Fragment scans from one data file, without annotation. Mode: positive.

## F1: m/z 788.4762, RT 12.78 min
105.070=31.1; 105.072=31.4; 121.066=55.5;
121.068=32.2; 133.089=24.0; 223.109=22.3;
788.467=20.5; 788.476=100.0; 788.480=78.5;
788.485=32.0

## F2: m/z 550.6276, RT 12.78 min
550.628=32.9; 550.631=100.0; 550.635=46.4;
550.657=0.7; 550.761=0.7; 550.858=0.6

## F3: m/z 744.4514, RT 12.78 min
105.069=52.3; 105.070=52.7; 105.072=71.9;
105.074=31.9; 121.066=37.6; 133.087=33.6;
147.082=31.1; 744.451=100.0; 744.455=42.7;
744.459=90.5

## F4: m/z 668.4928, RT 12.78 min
101.060=64.3; 101.061=100.0; 101.063=29.4;
101.066=21.5; 173.123=46.2; 502.081=23.4;
649.527=22.8; 666.417=22.8; 666.446=55.1;
666.466=22.2

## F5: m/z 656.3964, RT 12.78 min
105.072=100.0; 121.068=19.9; 129.074=18.3;
131.089=21.1; 133.085=22.2; 147.082=13.3;
270.158=12.0; 639.377=22.2; 654.336=15.2;
656.391=28.5

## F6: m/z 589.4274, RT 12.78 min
95.093=22.6; 121.068=20.6; 142.942=22.6;
211.139=22.4; 279.162=25.4; 455.238=21.9;
455.241=27.6; 587.322=41.3; 589.430=100.0;
589.434=40.3

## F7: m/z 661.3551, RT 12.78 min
177.134=30.9; 233.075=5.1; 367.238=19.3;
451.946=33.8; 495.337=18.2; 545.131=21.1;
593.392=15.6; 661.348=38.2; 661.356=100.0;
661.365=59.3

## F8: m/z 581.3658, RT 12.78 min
104.994=26.2; 111.043=17.2; 116.071=21.8;
144.936=17.4; 455.251=28.8; 501.380=17.7;
581.359=17.7; 581.367=100.0; 581.370=54.9;
581.374=44.2

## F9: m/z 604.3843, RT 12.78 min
163.080=31.3; 177.129=80.0; 177.132=44.5;
207.103=80.0; 263.168=31.1; 263.170=58.4;
264.173=33.8; 475.234=39.0; 475.245=30.7;
604.387=100.0

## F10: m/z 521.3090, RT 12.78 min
124.087=8.9; 385.192=7.3; 441.356=28.5;
441.359=60.1; 441.363=100.0; 442.353=9.6;
442.359=10.0; 442.363=17.2; 442.366=30.3;
443.377=8.7

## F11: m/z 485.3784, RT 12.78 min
130.159=12.0; 206.117=7.2; 371.167=8.0;
417.066=11.0; 443.137=8.9; 483.368=20.8;
483.375=8.6; 485.378=20.3; 485.382=75.2;
485.385=100.0

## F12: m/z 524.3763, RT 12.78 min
101.057=23.9; 101.061=100.0; 102.066=19.7;
145.124=24.6; 173.118=88.7; 245.182=24.6;
455.228=25.6; 455.241=50.7; 455.248=22.9;
456.243=35.5

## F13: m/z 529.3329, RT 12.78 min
101.060=34.9; 276.215=13.6; 487.232=8.7;
489.166=6.8; 494.339=9.5; 511.376=9.0;
511.387=11.4; 527.394=13.1; 527.398=8.4;
529.338=100.0

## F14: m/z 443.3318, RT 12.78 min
147.084=67.4; 379.312=52.1; 385.201=50.0;
399.250=50.0; 399.256=98.7; 427.301=52.1;
427.307=97.3; 427.310=69.5; 443.330=100.0;
443.334=64.6

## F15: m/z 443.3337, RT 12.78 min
101.098=26.4; 199.080=21.6; 200.078=15.1;
299.165=71.8; 315.183=19.9; 399.253=88.6;
400.245=15.2; 400.258=17.6; 427.304=16.6;
443.337=100.0

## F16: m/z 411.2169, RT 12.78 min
130.163=11.7; 133.091=13.7; 243.236=9.6;
289.261=7.7; 343.224=12.0; 371.167=16.4;
371.173=8.0; 411.213=42.9; 411.217=33.2;
411.220=100.0

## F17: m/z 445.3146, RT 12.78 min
313.141=6.6; 315.194=10.9; 348.292=4.6;
399.250=10.9; 399.256=7.5; 429.495=6.9;
445.309=26.9; 445.316=95.2; 445.319=100.0

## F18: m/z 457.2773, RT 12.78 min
455.339=11.0; 457.273=30.6; 457.280=100.0

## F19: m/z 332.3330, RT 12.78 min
117.072=5.4; 119.088=4.3; 240.270=5.9;
240.273=7.0; 240.275=5.3; 241.273=7.7;
332.330=27.6; 332.333=95.9; 332.336=100.0

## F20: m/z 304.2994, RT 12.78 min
212.238=7.6; 212.240=4.0; 212.242=2.2;
212.245=1.6; 212.263=1.9; 213.240=2.9;
213.247=2.6; 296.849=1.6; 304.301=16.0;
304.303=100.0

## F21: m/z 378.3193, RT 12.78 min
98.098=12.3; 145.123=43.5; 145.124=100.0;
159.089=17.8; 163.078=12.6; 175.039=15.6;
257.140=14.4; 277.124=11.7; 336.303=16.2;
347.202=11.5

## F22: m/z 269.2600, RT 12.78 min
97.101=8.1; 100.115=7.2; 102.128=20.8;
184.206=9.4; 186.222=17.4; 186.224=100.0;
186.226=79.7; 187.226=8.4; 227.263=7.1;
269.263=8.1

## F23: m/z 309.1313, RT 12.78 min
143.119=5.5; 160.081=4.8; 208.107=8.7;
279.085=8.2; 309.133=100.0

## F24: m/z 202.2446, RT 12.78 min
116.144=24.9; 117.142=16.3; 117.147=42.1;
202.247=100.0

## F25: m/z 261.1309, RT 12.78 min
219.992=3.6; 261.133=100.0

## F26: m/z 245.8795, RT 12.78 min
157.965=73.6; 162.993=64.8; 215.091=100.0

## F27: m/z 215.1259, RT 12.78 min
214.095=9.8; 214.100=15.0; 215.095=30.3;
215.128=100.0; 215.130=90.6

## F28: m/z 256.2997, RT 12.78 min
172.207=27.2; 256.297=21.6; 256.302=100.0

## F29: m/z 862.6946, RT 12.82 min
133.089=9.6; 174.016=7.1; 199.184=7.2;
200.236=25.9; 200.238=44.5; 200.241=100.0;
200.243=46.6; 201.246=6.7; 441.227=7.2;
860.756=8.3

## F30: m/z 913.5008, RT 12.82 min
218.922=17.2; 726.384=4.6; 911.490=31.0;
911.523=12.6; 913.495=38.6; 913.504=100.0

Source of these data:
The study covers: Penicillium atramentosum, Vibrio cholerae O1 biovar El Tor
Instrument: timsTOF fleX
Preparation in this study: LC-TIMS-MS/MS and MALDI-TIMS-qTOF imaging on a timsTOF fleX; samples at 1 mg/mL in methanol.
Study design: Raw timsTOF fleX data were converted to open formats (mzML, imzML) with the TIMSCONVERT workflow to preserve ion mobility data. Samples include extracts from Penicillium atramentosum and Vibrio cholerae, alongside a methanol solvent control.
Method: timsTOF fleX
Dataset: TIMSCONVERT Raw Data LC-TIMS-MS/MS MALDI-TIMS-qTOF-DD MAALDI-TIMS-qTOF-IMS
Tags: timsconvert, penicillium, vibrio cholerae
